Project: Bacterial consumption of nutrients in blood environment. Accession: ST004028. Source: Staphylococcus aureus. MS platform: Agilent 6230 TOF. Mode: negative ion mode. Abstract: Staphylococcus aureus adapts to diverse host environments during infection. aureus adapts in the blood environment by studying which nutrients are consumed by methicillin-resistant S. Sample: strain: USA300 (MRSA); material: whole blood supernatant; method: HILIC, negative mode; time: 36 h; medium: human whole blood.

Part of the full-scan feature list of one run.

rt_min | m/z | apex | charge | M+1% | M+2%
1.95 | 128.034 | 7.7e4 | - | - | -
1.95 | 164.010 | 7.0e4 | - | - | -
1.95 | 532.840 | 5.7e4 | - | - | -
1.97 | 135.028 | 3.9e5 | - | - | -
1.97 | 171.006 | 1.1e5 | 1 | 7 | -
1.97 | 177.039 | 9.4e4 | 1 | 8 | -
1.97 | 314.906 | 6.5e4 | - | - | -
1.97 | 217.045 | 4.5e4 | - | - | -
1.98 | 166.016 | 7.2e5 | - | - | -
1.98 | 263.993 | 2.8e5 | - | - | -
1.98 | 180.032 | 6.4e4 | - | - | -
1.98 | 168.015 | 4.8e4 | - | - | -
1.98 | 358.045 | 4.8e4 | - | - | -
1.98 | 257.076 | 3.9e4 | - | - | -
2.00 | 134.890 | 7.7e4 | 1 | 12 | -
2.00 | 699.186 | 6.8e4 | 1 | 33 | 10
2.00 | 209.029 | 5.4e4 | - | - | -
2.03 | 537.895 | 4.0e4 | - | - | -
2.05 | 417.937 | 7.6e4 | - | - | -
2.05 | 355.054 | 5.9e4 | 1 | 16 | -
2.05 | 341.038 | 4.5e4 | - | - | -
2.05 | 662.911 | 4.1e4 | - | - | -
2.08 | 243.060 | 6.9e4 | - | - | -
2.10 | 221.983 | 2.5e5 | - | - | -
2.10 | 444.974 | 1.0e5 | 1 | 9 | 14
2.10 | 346.999 | 5.2e4 | - | - | -
2.12 | 124.006 | 4.1e5 | - | - | -
2.12 | 249.016 | 1.8e5 | 1 | 9 | -
2.12 | 472.012 | 8.6e4 | 1 | 14 | 19
2.15 | 292.034 | 1.4e5 | - | - | -
2.15 | 463.201 | 5.5e4 | 1 | 32 | -
2.17 | 335.048 | 2.0e5 | 1 | 16 | -
2.17 | 477.216 | 7.3e4 | 1 | 29 | -
2.18 | 167.019 | 1.4e5 | 1 | 8 | -
2.18 | 264.996 | 1.4e5 | 1 | 9 | -
2.18 | 479.196 | 1.2e5 | 1 | 29 | -
2.18 | 493.213 | 1.1e5 | 1 | 29 | -
2.18 | 491.231 | 1.0e5 | 1 | 28 | -
2.18 | 359.048 | 6.3e4 | - | - | -
2.18 | 202.996 | 5.1e4 | - | - | -
2.18 | 433.026 | 4.0e4 | 1 | 19 | -
2.20 | 465.182 | 5.3e4 | 1 | 28 | -
2.22 | 362.973 | 1.4e5 | - | - | -
2.23 | 179.054 | 9.2e4 | - | - | -
2.23 | 505.245 | 7.1e4 | 1 | 31 | -
2.23 | 507.227 | 6.0e4 | 1 | 32 | -
2.28 | 165.034 | 3.7e4 | - | - | -
2.30 | 277.031 | 5.9e4 | - | - | -
2.33 | 215.031 | 1.9e5 | 1 | 8 | 37
2.33 | 195.046 | 6.7e4 | - | - | -
2.35 | 144.922 | 7.3e4 | - | - | -
2.38 | 551.174 | 6.1e4 | 1 | 29 | -
2.42 | 293.024 | 7.8e4 | - | - | -
2.48 | 578.284 | 5.3e4 | 1 | 31 | -
2.48 | 598.255 | 4.5e4 | 1 | 37 | 21
2.48 | 266.970 | 3.8e4 | - | - | -
2.50 | 199.036 | 9.8e4 | - | - | -
2.50 | 471.133 | 4.6e4 | 1 | 35 | -
2.50 | 201.033 | 3.9e4 | - | - | -
2.52 | 292.922 | 1.2e6 | - | - | -
2.52 | 311.167 | 4.9e5 | 1 | 21 | 7
2.52 | 325.183 | 4.0e5 | 1 | 21 | 8
2.52 | 297.151 | 2.0e5 | 1 | 18 | -
2.52 | 339.199 | 1.4e5 | 1 | 23 | 9
2.52 | 211.011 | 9.4e4 | - | - | -
2.52 | 487.130 | 6.5e4 | 1 | 30 | 72
2.52 | 364.944 | 4.8e4 | - | - | -
2.52 | 501.145 | 4.7e4 | - | - | -
2.52 | 771.500 | 4.6e4 | 1 | 62 | -
2.52 | 207.012 | 4.6e4 | - | - | -
2.52 | 226.055 | 4.4e4 | - | - | -
2.52 | 503.157 | 4.1e4 | - | - | -
2.52 | 485.149 | 4.0e4 | 1 | 34 | -
2.52 | 551.092 | 3.9e4 | 1 | 30 | 30
2.52 | 785.516 | 3.9e4 | 1 | 53 | -
2.53 | 423.160 | 7.7e5 | - | - | -
2.53 | 159.969 | 3.6e5 | - | - | -
2.55 | 409.144 | 9.1e5 | 1 | 21 | 8
2.55 | 124.984 | 8.7e4 | - | - | -
2.55 | 231.936 | 4.5e4 | - | - | -
2.55 | 481.166 | 4.2e4 | 1 | 28 | 44
2.57 | 194.944 | 7.5e5 | - | - | -
2.57 | 395.128 | 3.5e5 | 1 | 21 | 9
2.57 | 437.175 | 2.8e5 | 1 | 23 | 9
2.57 | 390.896 | 7.7e4 | - | - | -
2.57 | 425.160 | 6.8e4 | - | - | -
2.58 | 424.163 | 1.7e5 | - | - | -
2.58 | 412.881 | 1.7e5 | - | - | -
2.63 | 78.958 | 8.4e4 | - | - | -
2.63 | 510.857 | 7.9e4 | - | - | -
2.67 | 234.988 | 5.2e4 | 1 | 16 | -
2.68 | 630.816 | 8.2e4 | - | - | -
2.68 | 294.003 | 5.2e4 | - | - | -
2.68 | 196.027 | 3.8e4 | - | - | -
2.80 | 532.840 | 6.8e4 | - | - | -
2.80 | 314.904 | 6.4e4 | - | - | -
2.85 | 434.863 | 4.0e4 | - | - | -
2.97 | 601.138 | 7.7e4 | 1 | 22 | 10
3.02 | 539.138 | 4.2e4 | 1 | 24 | 39
3.08 | 175.980 | 7.2e4 | - | - | -
3.18 | 153.867 | 4.4e4 | 1 | 14 | -
3.20 | 61.988 | 3.2e6 | - | - | -
3.23 | 982.990 | 3.3e5 | - | - | -
3.25 | 124.006 | 1.4e5 | - | - | -
3.25 | 221.977 | 1.1e5 | - | - | -
3.33 | 290.010 | 4.5e4 | - | - | -
3.35 | 134.863 | 4.5e4 | - | - | -
3.35 | 504.208 | 3.9e4 | 1 | 37 | 17
3.37 | 255.028 | 7.8e4 | 1 | 14 | 10
3.37 | 230.007 | 3.8e4 | - | - | -
3.40 | 227.990 | 2.5e5 | - | - | -
3.40 | 983.992 | 7.3e4 | - | - | -
3.43 | 237.971 | 9.2e4 | - | - | -
3.43 | 570.134 | 8.7e4 | - | - | -
3.48 | 182.030 | 7.5e4 | - | - | -
3.50 | 282.974 | 4.1e4 | - | - | -
3.50 | 165.020 | 3.7e4 | - | - | -
3.55 | 495.302 | 1.6e5 | 1 | 34 | -
3.60 | 523.324 | 3.8e4 | 1 | 32 | -
3.62 | 136.945 | 6.7e4 | - | - | -
3.62 | 497.302 | 6.3e4 | - | - | -
3.67 | 161.967 | 1.1e5 | 1 | 8 | 6
3.67 | 237.964 | 9.5e4 | - | - | -
3.68 | 235.957 | 3.8e4 | - | - | -
3.71 | 215.030 | 1.2e5 | 1 | 9 | 35
3.71 | 242.051 | 5.9e4 | - | - | -
3.78 | 522.321 | 9.8e4 | - | - | -
3.80 | 303.922 | 4.0e4 | - | - | -
3.81 | 239.944 | 1.2e5 | - | - | -
3.81 | 241.940 | 4.7e4 | - | - | -
3.83 | 487.304 | 1.1e5 | 1 | 31 | 37
3.83 | 216.922 | 5.1e4 | - | - | -
3.85 | 514.323 | 5.6e4 | 1 | 30 | -
3.86 | 319.917 | 8.0e4 | - | - | -
3.86 | 208.937 | 5.4e4 | - | - | -
3.88 | 214.924 | 1.5e5 | - | - | -
3.88 | 221.953 | 1.0e5 | - | - | -
3.88 | 219.958 | 7.0e4 | - | - | -
3.88 | 301.926 | 5.3e4 | - | - | -
3.88 | 735.453 | 3.8e4 | 1 | 52 | -
3.90 | 196.931 | 1.2e5 | - | - | -
3.90 | 294.899 | 1.1e5 | 1 | 16 | 27
3.91 | 276.908 | 1.0e5 | - | - | -
3.95 | 192.939 | 8.7e4 | - | - | -
3.95 | 317.921 | 4.3e4 | - | - | -
3.95 | 258.915 | 3.9e4 | 1 | 20 | 40
4.00 | 290.923 | 1.1e5 | - | - | -
4.01 | 256.923 | 4.1e4 | - | - | -
4.06 | 195.810 | 4.4e4 | - | - | -
4.10 | 162.838 | 6.2e4 | - | - | -
4.10 | 197.807 | 5.3e4 | - | - | -
4.11 | 142.977 | 5.1e5 | - | - | -
4.11 | 160.841 | 6.9e4 | - | - | -
4.18 | 826.558 | 8.1e4 | 1 | 48 | -
4.23 | 237.962 | 6.5e4 | - | - | -
4.25 | 339.031 | 2.3e5 | 1 | 14 | 12
4.28 | 763.189 | 4.1e4 | 1 | 32 | 12
4.30 | 701.190 | 1.4e5 | 1 | 29 | 40
4.30 | 711.219 | 9.1e4 | 1 | 30 | 9
4.30 | 779.206 | 4.5e4 | 1 | 31 | 13
4.36 | 311.037 | 8.5e4 | 1 | 18 | -
4.38 | 239.993 | 5.7e4 | - | - | -
4.41 | 212.962 | 7.9e5 | - | - | -
4.43 | 267.010 | 2.5e5 | - | - | -
4.45 | 297.020 | 5.9e4 | - | - | -
4.46 | 98.971 | 1.5e5 | - | - | -
4.46 | 802.559 | 8.7e4 | 1 | 47 | 20
4.48 | 274.942 | 2.4e5 | - | - | -
4.48 | 100.967 | 8.3e4 | - | - | -
4.50 | 213.962 | 6.5e4 | - | - | -
4.51 | 281.026 | 3.6e5 | 1 | 12 | -
4.51 | 126.986 | 7.6e4 | 1 | 8 | -
4.51 | 283.012 | 5.6e4 | - | - | -
4.51 | 256.931 | 3.8e4 | - | - | -
4.55 | 140.985 | 4.5e4 | 1 | 10 | -
4.56 | 144.977 | 5.4e5 | - | - | -
4.56 | 146.969 | 2.0e5 | - | - | -
4.56 | 214.954 | 6.2e4 | - | - | -
4.58 | 336.924 | 5.3e4 | 1 | 20 | -
4.58 | 145.977 | 3.9e4 | - | - | -
4.60 | 354.915 | 1.0e5 | - | - | -
4.63 | 132.029 | 6.5e5 | 1 | 6 | -
4.63 | 239.946 | 1.0e5 | - | - | -
4.63 | 214.927 | 9.9e4 | - | - | -
4.63 | 217.009 | 5.0e4 | - | - | -
4.63 | 195.024 | 4.3e4 | - | - | -
4.63 | 200.029 | 4.1e4 | - | - | -
4.65 | 263.070 | 6.4e4 | 1 | 16 | -
4.65 | 251.029 | 5.2e4 | - | - | -
4.68 | 210.968 | 1.2e6 | 1 | 8 | -
4.68 | 292.921 | 2.4e5 | - | - | -
4.68 | 370.912 | 7.3e4 | - | - | -
4.70 | 290.939 | 2.8e5 | 1 | 15 | -
4.70 | 328.116 | 1.3e5 | - | - | -
4.70 | 288.945 | 9.4e4 | - | - | -
4.70 | 355.135 | 8.8e4 | 1 | 17 | -
4.70 | 352.920 | 8.5e4 | 1 | 22 | -
4.70 | 330.114 | 4.4e4 | - | - | -
4.71 | 272.950 | 3.3e5 | 1 | 14 | -
4.71 | 134.867 | 7.3e4 | - | - | -
4.71 | 132.867 | 7.2e4 | - | - | -
4.71 | 270.954 | 6.2e4 | - | - | -
4.71 | 406.133 | 4.4e4 | - | - | -
4.73 | 197.041 | 1.6e5 | - | - | -
4.73 | 197.962 | 1.2e5 | - | - | -
4.73 | 254.961 | 4.9e4 | 1 | 13 | -
4.75 | 170.023 | 2.0e5 | - | - | -
4.75 | 573.318 | 1.2e5 | 1 | 38 | 11
4.75 | 172.020 | 7.3e4 | - | - | -
4.75 | 159.075 | 5.9e4 | - | - | -
4.75 | 308.146 | 4.1e4 | 1 | 23 | -
4.75 | 173.092 | 4.0e4 | - | - | -
4.75 | 237.086 | 3.8e4 | 1 | 20 | -
4.76 | 226.044 | 6.2e4 | - | - | -
4.76 | 294.129 | 5.6e4 | - | - | -
4.76 | 206.959 | 4.3e4 | - | - | -
4.78 | 248.039 | 4.5e6 | 1 | 11 | 1
4.78 | 129.974 | 6.7e4 | - | - | -
4.80 | 181.051 | 6.6e4 | - | - | -
4.81 | 134.046 | 9.7e5 | 1 | 9 | -
4.81 | 180.051 | 6.9e5 | - | - | -
4.81 | 119.035 | 1.2e5 | 1 | 8 | -
4.81 | 231.944 | 4.2e4 | 1 | 18 | 77
5.13 | 860.846 | 6.4e4 | 1 | 19 | -
5.15 | 588.896 | 1.5e5 | - | - | -
5.15 | 792.858 | 8.8e4 | - | - | -
5.21 | 928.833 | 5.5e4 | - | - | -
5.23 | 656.884 | 1.3e5 | 1 | 13 | -
5.23 | 996.820 | 4.6e4 | 1 | 21 | -
5.23 | 1064.808 | 4.1e4 | 1 | 23 | -
5.25 | 316.946 | 1.2e5 | - | - | -
5.28 | 724.871 | 1.1e5 | 1 | 14 | -
5.73 | 180.971 | 3.0e5 | - | - | -
5.85 | 723.501 | 1.6e5 | 1 | 44 | 12
5.85 | 713.472 | 5.3e4 | 1 | 42 | 45
5.88 | 791.488 | 6.7e4 | 1 | 49 | 12
6.10 | 384.934 | 1.6e5 | 1 | 9 | -
6.20 | 452.921 | 1.2e5 | - | - | -
6.21 | 520.909 | 1.4e5 | - | - | -
6.30 | 700.480 | 4.3e4 | 1 | 32 | -
6.35 | 699.476 | 7.3e4 | - | - | -
6.46 | 740.845 | 4.0e4 | 1 | 20 | 14
6.50 | 604.870 | 5.0e4 | - | - | -
6.50 | 672.857 | 4.8e4 | - | - | -
6.63 | 536.883 | 4.8e4 | - | - | -
6.65 | 468.895 | 4.5e4 | - | - | -
6.73 | 400.908 | 4.8e4 | - | - | -
6.75 | 620.844 | 3.8e4 | - | - | -
7.40 | 134.046 | 1.2e5 | 1 | 8 | -
7.40 | 248.038 | 8.3e4 | - | - | -
7.40 | 180.051 | 7.0e4 | - | - | -
7.45 | 348.894 | 4.5e4 | 1 | 10 | -
7.56 | 128.958 | 2.3e5 | - | - | -
7.56 | 723.501 | 6.4e4 | 1 | 50 | 14
7.61 | 280.907 | 4.4e4 | - | - | -
8.09 | 950.673 | 5.7e4 | - | - | -
8.14 | 949.670 | 9.2e4 | - | - | -
8.61 | 416.882 | 3.9e4 | - | - | -
8.98 | 332.920 | 5.0e4 | - | - | -
8.99 | 316.946 | 3.7e4 | - | - | -
9.23 | 239.015 | 4.6e4 | 1 | 11 | 12
9.24 | 347.096 | 3.2e5 | 1 | 17 | 3
9.26 | 233.098 | 6.2e4 | 1 | 16 | -
9.39 | 279.108 | 1.2e5 | 1 | 17 | -
9.89 | 196.946 | 1.5e5 | - | - | -
9.89 | 330.077 | 1.2e5 | 1 | 13 | -
9.96 | 262.089 | 8.9e4 | 1 | 11 | -
10.03 | 460.329 | 5.9e4 | - | - | -
10.19 | 459.326 | 1.6e5 | - | - | -
10.21 | 506.334 | 5.4e4 | - | - | -
10.24 | 573.318 | 9.3e4 | - | - | -
10.31 | 144.976 | 2.7e5 | - | - | -
10.31 | 505.331 | 1.5e5 | - | - | -
10.38 | 100.967 | 5.4e4 | 1 | 7 | -
10.38 | 745.482 | 5.3e4 | 1 | 54 | -
10.39 | 813.469 | 4.2e4 | - | - | -
10.88 | 98.971 | 7.9e4 | 1 | 9 | -
10.96 | 342.164 | 1.1e6 | 1 | 18 | 3
10.96 | 274.176 | 3.4e5 | 1 | 17 | 2
10.96 | 264.147 | 1.5e5 | 1 | 13 | 30
10.96 | 291.166 | 1.3e5 | 1 | 15 | -
11.06 | 347.096 | 1.7e5 | 1 | 17 | -
11.06 | 279.108 | 5.3e4 | 1 | 18 | -
11.11 | 647.266 | 8.9e4 | 1 | 32 | 37
11.11 | 657.295 | 4.9e4 | 1 | 34 | -
11.19 | 718.303 | 1.3e5 | 1 | 37 | 41
11.19 | 728.332 | 5.0e4 | 1 | 33 | 10
11.21 | 218.937 | 5.0e4 | - | - | -
11.24 | 264.933 | 1.4e5 | - | - | -
11.34 | 330.077 | 1.1e5 | 1 | 14 | -
11.46 | 180.972 | 6.3e5 | - | - | -
11.46 | 126.986 | 9.1e4 | - | - | -
11.46 | 218.940 | 5.6e4 | - | - | -
11.48 | 129.975 | 1.7e5 | - | - | -
11.48 | 102.956 | 7.3e4 | - | - | -
11.49 | 216.933 | 7.1e4 | - | - | -
11.59 | 254.960 | 2.5e5 | 1 | 14 | 18
11.59 | 281.072 | 1.9e5 | - | - | -
11.59 | 212.964 | 1.2e5 | - | - | -
11.59 | 186.972 | 1.2e5 | 1 | 16 | 19
11.59 | 204.966 | 9.8e4 | - | - | -
11.59 | 213.084 | 6.6e4 | 1 | 10 | -
11.59 | 316.945 | 5.7e4 | - | - | -
11.59 | 274.947 | 4.1e4 | - | - | -
11.61 | 248.959 | 8.8e5 | 1 | 6 | 1
11.61 | 202.967 | 7.9e4 | - | - | -
11.61 | 215.020 | 5.2e4 | 1 | 20 | 23
11.61 | 230.074 | 4.0e4 | - | - | -
11.63 | 233.028 | 5.7e5 | 1 | 11 | -
11.63 | 119.035 | 3.7e5 | 1 | 8 | -
11.63 | 270.955 | 1.3e5 | 1 | 14 | 86
11.63 | 218.949 | 4.2e4 | - | - | -
11.64 | 142.980 | 3.8e5 | 1 | 7 | -
11.64 | 140.984 | 1.6e5 | - | - | -
11.66 | 342.163 | 1.1e5 | 1 | 18 | -
11.66 | 208.972 | 7.8e4 | 1 | 9 | -
11.68 | 210.968 | 4.7e5 | 1 | 8 | -
11.68 | 134.864 | 7.1e4 | - | - | -
11.68 | 132.867 | 5.8e4 | - | - | -
11.68 | 549.079 | 5.5e4 | 1 | 17 | 20
11.69 | 61.989 | 4.7e5 | - | - | -
11.69 | 132.952 | 3.9e4 | - | - | -
11.69 | 159.976 | 3.7e4 | - | - | -
11.71 | 197.962 | 3.2e5 | 1 | 4 | -
11.71 | 158.979 | 1.4e5 | - | - | -
11.71 | 146.970 | 9.1e4 | - | - | -
11.71 | 170.943 | 6.2e4 | - | - | -
11.76 | 170.868 | 5.4e4 | - | - | -
11.76 | 264.147 | 3.8e4 | 1 | 18 | 33
11.83 | 372.900 | 4.0e4 | 1 | 11 | 8
11.89 | 162.838 | 4.9e4 | - | - | -
11.92 | 160.841 | 5.2e4 | - | - | -
12.04 | 982.989 | 1.2e5 | 1 | 22 | -
12.06 | 180.861 | 2.1e5 | 1 | 9 | 69
12.06 | 178.863 | 1.8e5 | - | - | -
12.06 | 134.872 | 8.0e4 | - | - | -
12.06 | 136.870 | 7.9e4 | 1 | 8 | 59
12.06 | 184.856 | 5.5e4 | - | - | -
12.07 | 170.832 | 4.1e5 | 1 | 7 | 82
12.07 | 174.827 | 1.5e5 | 1 | 5 | 27
12.11 | 168.835 | 2.8e5 | - | - | -
12.22 | 304.913 | 1.0e5 | 1 | 10 | -
12.39 | 232.950 | 6.0e4 | - | - | -
12.52 | 174.955 | 3.3e5 | - | - | -
12.52 | 206.966 | 3.7e4 | - | - | -
12.61 | 152.977 | 4.8e4 | - | - | -
12.62 | 154.973 | 2.3e5 | 1 | 4 | -
12.62 | 256.947 | 4.9e4 | - | - | -
12.66 | 128.971 | 4.0e4 | - | - | -
12.69 | 214.960 | 2.1e5 | 1 | 8 | 11
12.69 | 188.960 | 8.8e4 | - | - | -
12.69 | 266.938 | 7.4e4 | - | - | -
12.69 | 274.947 | 7.0e4 | - | - | -
12.69 | 240.953 | 4.3e4 | 1 | 14 | -
12.71 | 290.941 | 5.9e4 | - | - | -
12.74 | 230.955 | 1.8e5 | 1 | 10 | -
12.76 | 264.942 | 1.6e5 | 1 | 13 | -
12.86 | 238.943 | 4.1e4 | - | - | -
12.92 | 298.934 | 6.9e4 | - | - | -
12.92 | 160.841 | 6.3e4 | - | - | -
12.92 | 162.838 | 6.1e4 | - | - | -
12.94 | 282.936 | 7.1e4 | - | - | -
12.97 | 222.950 | 5.5e4 | - | - | -
13.04 | 155.006 | 4.7e4 | - | - | -
13.14 | 210.961 | 1.7e5 | - | - | -
13.54 | 208.969 | 2.3e5 | - | - | -
13.61 | 192.970 | 3.9e4 | - | - | -
13.62 | 192.938 | 6.9e4 | - | - | -
13.81 | 192.938 | 7.3e4 | - | - | -
13.81 | 192.969 | 3.9e4 | - | - | -
15.17 | 197.962 | 2.6e5 | - | - | -
15.99 | 96.962 | 9.5e4 | - | - | -
16.27 | 208.957 | 2.2e5 | - | - | -
16.82 | 208.969 | 2.1e5 | - | - | -
16.82 | 208.934 | 2.1e5 | - | - | -
17.30 | 256.950 | 6.3e4 | - | - | -
21.90 | 256.947 | 6.6e4 | - | - | -
23.68 | 256.947 | 6.3e4 | - | - | -
